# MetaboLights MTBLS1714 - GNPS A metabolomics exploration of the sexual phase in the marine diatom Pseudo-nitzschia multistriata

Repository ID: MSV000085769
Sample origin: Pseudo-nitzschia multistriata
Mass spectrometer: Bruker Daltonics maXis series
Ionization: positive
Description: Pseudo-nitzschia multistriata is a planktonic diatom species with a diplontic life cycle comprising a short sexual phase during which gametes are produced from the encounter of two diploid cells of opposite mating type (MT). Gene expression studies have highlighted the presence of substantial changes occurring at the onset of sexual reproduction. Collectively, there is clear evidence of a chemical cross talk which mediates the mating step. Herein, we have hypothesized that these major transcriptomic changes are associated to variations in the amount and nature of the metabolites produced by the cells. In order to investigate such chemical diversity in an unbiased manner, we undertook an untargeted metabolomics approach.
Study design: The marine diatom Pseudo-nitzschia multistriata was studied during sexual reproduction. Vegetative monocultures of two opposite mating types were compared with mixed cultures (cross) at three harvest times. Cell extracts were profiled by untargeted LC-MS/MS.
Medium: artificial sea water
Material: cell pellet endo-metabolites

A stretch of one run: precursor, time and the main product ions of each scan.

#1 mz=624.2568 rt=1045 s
624.257 <11>
622.029 <100>
568.192 <9>
567.190 <25>
393.087 <6>
255.078 <9>
246.921 <5>
245.937 <8>
229.923 <5>
228.911 <5>
227.926 <7>
199.016 <6>
147.117 <5>
83.049 <6>

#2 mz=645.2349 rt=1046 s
645.235 <100>
184.074 <15>

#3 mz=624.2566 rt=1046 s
624.256 <9>
622.029 <100>
568.194 <6>
567.191 <21>
255.078 <6>
247.934 <5>
246.922 <5>
245.937 <6>
243.941 <5>
229.922 <5>
228.910 <6>
227.926 <11>
225.931 <5>
212.916 <7>

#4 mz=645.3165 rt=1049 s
645.316 <100>
573.223 <8>
545.226 <6>
361.155 <5>
184.074 <16>

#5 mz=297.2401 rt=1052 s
297.240 <100>
95.086 <6>
69.070 <5>

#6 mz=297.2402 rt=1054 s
297.240 <100>

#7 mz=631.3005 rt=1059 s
631.300 <100>
561.213 <5>
559.206 <5>
531.212 <6>
361.152 <3>

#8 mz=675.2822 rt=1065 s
675.282 <100>
409.175 <1>
181.026 <2>
109.101 <1>
83.049 <1>

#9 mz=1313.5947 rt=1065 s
1313.596 <3>
677.285 <9>
676.286 <38>
675.283 <100>
663.310 <7>
662.307 <28>
661.303 <78>
606.244 <6>
605.240 <19>
471.131 <6>
456.139 <4>
455.136 <21>
410.179 <3>
409.176 <15>

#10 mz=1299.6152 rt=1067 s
663.309 <7>
662.306 <35>
661.303 <100>
633.307 <3>
606.244 <8>
605.240 <23>
456.139 <6>
455.136 <31>

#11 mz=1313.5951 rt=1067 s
678.283 <4>
677.281 <13>
676.284 <35>
675.281 <97>
663.311 <7>
662.306 <34>
661.302 <100>
606.244 <5>
605.238 <22>
471.130 <7>
456.142 <5>
455.135 <31>
410.179 <3>
409.175 <19>

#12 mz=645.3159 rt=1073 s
645.316 <100>
347.194 <5>

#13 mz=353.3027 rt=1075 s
353.303 <100>

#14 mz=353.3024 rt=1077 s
353.303 <100>

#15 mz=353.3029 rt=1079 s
353.303 <100>

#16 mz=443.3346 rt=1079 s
443.335 <100>
441.356 <4>

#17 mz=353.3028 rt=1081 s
353.303 <100>

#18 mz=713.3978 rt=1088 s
713.402 <100>
559.304 <14>
449.228 <5>
434.245 <6>
385.198 <9>
369.201 <16>
368.195 <34>
355.188 <10>
351.193 <16>
342.180 <8>
339.194 <10>
202.135 <8>
191.105 <8>
177.089 <6>

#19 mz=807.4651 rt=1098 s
807.466 <100>
585.450 <3>
559.287 <2>
490.250 <2>
489.246 <4>
91.054 <2>

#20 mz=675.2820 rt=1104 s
675.281 <100>
673.301 <2>
350.216 <3>
349.211 <12>

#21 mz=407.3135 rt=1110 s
407.314 <100>
405.335 <11>

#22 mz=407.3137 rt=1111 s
407.314 <100>
405.333 <11>
405.300 <4>

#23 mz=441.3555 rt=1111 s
441.355 <100>

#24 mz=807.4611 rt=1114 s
807.464 <100>
805.449 <21>
489.247 <6>
184.074 <4>
91.054 <4>

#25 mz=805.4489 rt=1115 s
805.450 <100>
489.246 <14>

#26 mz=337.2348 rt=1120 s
337.272 <97>
337.236 <100>
337.213 <4>

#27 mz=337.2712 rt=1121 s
337.272 <100>
337.235 <13>

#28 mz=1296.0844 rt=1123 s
979.443 <2>
978.941 <7>
978.440 <16>
977.938 <27>
977.436 <23>
661.294 <8>
660.290 <38>
659.789 <3>
659.287 <100>

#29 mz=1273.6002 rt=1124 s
1273.602 <13>
639.311 <9>
638.308 <41>
637.305 <100>
582.246 <15>
581.242 <50>
526.183 <12>
525.180 <42>
469.117 <14>
394.089 <7>
393.086 <41>
338.027 <7>
337.023 <58>
239.047 <9>

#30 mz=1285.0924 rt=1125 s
1274.605 <13>
1273.601 <17>
661.293 <8>
660.290 <36>
659.287 <100>
638.308 <27>
637.304 <77>
582.246 <14>
581.242 <45>
526.184 <9>
525.180 <35>
469.117 <9>
393.086 <25>
337.024 <36>

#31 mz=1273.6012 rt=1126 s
1273.601 <15>
639.311 <10>
638.308 <45>
637.305 <100>
582.246 <17>
581.242 <53>
526.183 <12>
525.180 <44>
469.117 <16>
394.090 <7>
393.086 <44>
338.027 <8>
337.024 <63>
239.047 <10>

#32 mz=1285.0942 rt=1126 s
1274.603 <11>
1273.600 <16>
661.292 <8>
660.290 <36>
659.286 <100>
638.308 <26>
637.304 <72>
582.245 <15>
581.242 <46>
526.183 <9>
525.180 <34>
469.117 <10>
393.086 <29>
337.024 <36>

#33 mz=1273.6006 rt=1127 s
1273.601 <13>
639.311 <8>
638.308 <39>
637.305 <100>
582.245 <15>
581.242 <47>
526.183 <11>
525.180 <42>
469.118 <15>
394.089 <6>
393.086 <42>
338.027 <7>
337.024 <57>
239.047 <9>

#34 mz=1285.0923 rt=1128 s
1274.606 <12>
1273.603 <16>
661.294 <8>
660.291 <36>
659.287 <100>
638.309 <26>
637.305 <72>
582.246 <14>
581.243 <45>
526.184 <9>
525.180 <32>
469.117 <10>
393.086 <26>
337.024 <35>

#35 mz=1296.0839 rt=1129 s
978.943 <6>
978.440 <16>
977.938 <26>
977.437 <24>
661.294 <8>
660.291 <37>
659.789 <3>
659.287 <100>

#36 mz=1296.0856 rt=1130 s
979.440 <2>
978.942 <7>
978.440 <16>
977.938 <26>
977.436 <23>
661.293 <7>
660.291 <37>
659.789 <3>
659.287 <100>

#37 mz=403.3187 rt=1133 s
403.318 <100>
401.302 <5>

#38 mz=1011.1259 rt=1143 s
684.421 <2>
683.418 <11>
682.415 <46>
681.914 <6>
681.412 <100>

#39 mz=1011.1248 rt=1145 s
683.418 <11>
682.415 <48>
681.915 <6>
681.412 <100>

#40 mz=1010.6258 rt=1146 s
832.666 <2>
683.419 <10>
682.416 <43>
681.915 <5>
681.413 <100>
262.252 <2>
109.101 <2>

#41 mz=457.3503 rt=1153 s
457.350 <100>
136.053 <4>

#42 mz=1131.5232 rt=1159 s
595.282 <7>
594.278 <39>
593.275 <100>
534.257 <16>
533.254 <35>
506.229 <3>
505.223 <13>
462.236 <5>
461.231 <15>
460.225 <15>
447.216 <7>
446.210 <4>
445.202 <4>
433.239 <4>

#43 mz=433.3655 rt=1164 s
433.365 <100>
431.350 <19>
376.327 <11>
375.324 <35>
226.952 <8>
158.963 <5>

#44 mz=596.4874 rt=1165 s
596.488 <7>
594.279 <100>
448.220 <7>
447.212 <10>
446.206 <17>
434.241 <7>
433.196 <5>
432.190 <13>
431.185 <7>
420.226 <6>
419.219 <6>
418.211 <7>
404.196 <5>
340.321 <13>

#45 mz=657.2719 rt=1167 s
657.271 <100>
655.533 <7>
369.356 <7>
368.352 <4>
301.213 <3>
109.101 <3>
102.091 <3>

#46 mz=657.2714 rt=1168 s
657.271 <100>
655.531 <3>
381.298 <2>
369.355 <3>
368.352 <3>
301.212 <4>
109.101 <4>

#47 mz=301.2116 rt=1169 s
301.212 <100>
258.252 <19>
85.101 <3>
71.085 <4>

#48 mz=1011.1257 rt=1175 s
683.419 <12>
682.416 <47>
681.915 <3>
681.412 <100>
109.102 <2>

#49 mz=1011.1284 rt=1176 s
832.665 <3>
684.422 <2>
683.420 <11>
682.416 <45>
681.413 <100>
262.254 <3>
109.101 <2>

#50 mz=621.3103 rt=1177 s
621.310 <100>
565.250 <11>
274.932 <7>
267.942 <6>
247.934 <10>
246.922 <7>
245.937 <10>
229.922 <6>
228.911 <9>
227.926 <14>
225.930 <7>
212.915 <8>
175.016 <7>
147.117 <6>

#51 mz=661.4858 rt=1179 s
661.486 <45>
659.324 <100>
165.031 <3>
119.086 <3>
109.102 <6>

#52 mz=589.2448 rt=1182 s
589.244 <100>
587.229 <9>
533.254 <8>
483.178 <5>
457.238 <10>
445.202 <6>
443.219 <5>
442.213 <10>
441.206 <12>
429.204 <5>
428.196 <8>
427.192 <13>
426.183 <4>
413.175 <6>

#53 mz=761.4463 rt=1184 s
761.448 <21>
551.250 <15>
537.439 <6>
536.436 <27>
535.433 <100>
326.239 <3>
325.235 <9>
230.993 <3>

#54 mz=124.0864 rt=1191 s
124.087 <100>
122.097 <29>
106.065 <3>
83.061 <5>
79.054 <4>

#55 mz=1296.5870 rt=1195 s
1296.588 <11>
978.939 <4>
978.439 <9>
977.938 <14>
977.436 <12>
661.293 <8>
660.290 <35>
659.789 <4>
659.287 <100>
391.165 <3>

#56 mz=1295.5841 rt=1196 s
1295.584 <26>
978.435 <4>
977.936 <5>
977.436 <6>
677.297 <2>
661.294 <7>
660.290 <34>
659.287 <100>

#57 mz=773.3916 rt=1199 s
773.392 <100>
734.610 <6>
662.307 <11>
661.303 <22>
455.136 <17>
410.177 <5>
409.176 <16>
181.026 <5>
113.096 <5>

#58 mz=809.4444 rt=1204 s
809.445 <100>
329.028 <6>

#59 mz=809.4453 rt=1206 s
809.446 <100>
555.221 <4>
329.026 <4>

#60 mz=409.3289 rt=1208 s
409.328 <100>
355.247 <13>
355.225 <9>

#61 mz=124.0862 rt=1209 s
124.087 <100>
122.097 <33>
79.054 <4>

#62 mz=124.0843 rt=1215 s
124.087 <100>
122.097 <31>
83.061 <3>

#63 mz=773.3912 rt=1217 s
773.391 <100>
662.306 <8>
661.302 <19>
456.140 <2>
455.136 <13>
410.178 <3>
409.176 <21>
226.951 <3>
181.026 <3>
113.096 <5>
95.085 <2>

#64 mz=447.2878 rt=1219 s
447.287 <100>
445.365 <65>

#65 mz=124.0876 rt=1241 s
124.087 <100>
122.097 <33>
106.065 <3>
83.060 <5>

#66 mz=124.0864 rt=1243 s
124.087 <100>
122.096 <32>
106.064 <3>
83.060 <8>
79.055 <4>

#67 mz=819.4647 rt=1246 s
819.465 <100>
817.629 <3>
817.485 <6>
571.287 <3>
517.240 <7>
91.055 <3>
85.028 <4>

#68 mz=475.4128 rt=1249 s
475.412 <100>
473.396 <18>
473.356 <5>
418.374 <8>
417.370 <25>
361.308 <3>

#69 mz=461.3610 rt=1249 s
461.361 <100>
459.381 <30>
421.271 <7>
408.222 <8>
407.219 <38>
363.229 <5>
231.136 <4>

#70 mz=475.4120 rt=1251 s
475.412 <100>
473.396 <20>
473.348 <11>
418.373 <7>
417.370 <23>

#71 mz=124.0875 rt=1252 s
124.087 <100>
122.097 <30>
106.065 <3>
83.061 <5>
79.054 <2>

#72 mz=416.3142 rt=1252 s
416.314 <100>
138.092 <11>

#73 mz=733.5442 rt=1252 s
733.544 <100>
394.299 <3>
393.298 <14>
226.952 <4>

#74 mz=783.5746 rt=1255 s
415.274 <2>
414.271 <13>
413.267 <56>
395.304 <3>
394.338 <3>
394.302 <25>
393.335 <11>
393.298 <100>

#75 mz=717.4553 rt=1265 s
717.454 <100>
489.246 <4>
469.278 <4>

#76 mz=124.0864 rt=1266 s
124.087 <100>
122.097 <27>
106.065 <2>
83.061 <4>

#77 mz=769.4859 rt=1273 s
769.485 <100>
519.292 <3>
491.260 <5>
362.927 <3>
226.952 <4>
93.070 <3>
90.977 <3>

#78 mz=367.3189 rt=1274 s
367.319 <100>

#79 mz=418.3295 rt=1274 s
418.329 <100>
140.107 <26>
69.070 <2>

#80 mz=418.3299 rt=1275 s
418.329 <100>
141.110 <1>
140.107 <23>
97.065 <1>
69.070 <1>

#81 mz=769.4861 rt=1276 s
769.485 <100>
519.292 <3>
491.262 <5>
362.925 <3>
226.952 <9>
97.029 <3>
93.070 <4>
90.977 <5>

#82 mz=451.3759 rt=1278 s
451.376 <100>
449.394 <3>
449.360 <2>
449.338 <1>
411.328 <1>
395.219 <2>
342.140 <3>
341.136 <14>
125.021 <1>
124.087 <1>

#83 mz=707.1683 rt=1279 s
707.492 <3>
707.413 <6>
707.168 <100>

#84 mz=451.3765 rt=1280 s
451.376 <100>
449.396 <1>
449.359 <1>
449.340 <1>
411.327 <1>
395.220 <1>
342.140 <1>
341.136 <11>
125.091 <1>
124.087 <3>

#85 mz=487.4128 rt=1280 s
487.412 <100>
485.395 <13>
485.360 <3>
375.206 <1>
124.087 <2>

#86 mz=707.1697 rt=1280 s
707.168 <100>
427.111 <14>

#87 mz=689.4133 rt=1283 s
689.412 <12>
413.121 <3>
412.119 <23>
411.116 <100>
380.093 <10>
379.090 <51>
335.101 <3>

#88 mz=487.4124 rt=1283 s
487.412 <100>
485.396 <11>
485.360 <9>
208.057 <2>

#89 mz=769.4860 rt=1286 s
769.487 <100>
495.293 <3>
362.928 <4>
226.952 <7>
90.976 <4>

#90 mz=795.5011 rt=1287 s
795.501 <100>
793.482 <4>
492.264 <3>
491.260 <4>

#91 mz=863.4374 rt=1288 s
863.439 <100>
861.478 <1>
848.411 <1>
847.406 <3>
797.508 <1>
796.504 <5>
795.502 <9>
479.232 <1>
369.181 <1>
182.029 <1>
181.026 <21>
147.118 <2>
83.049 <3>
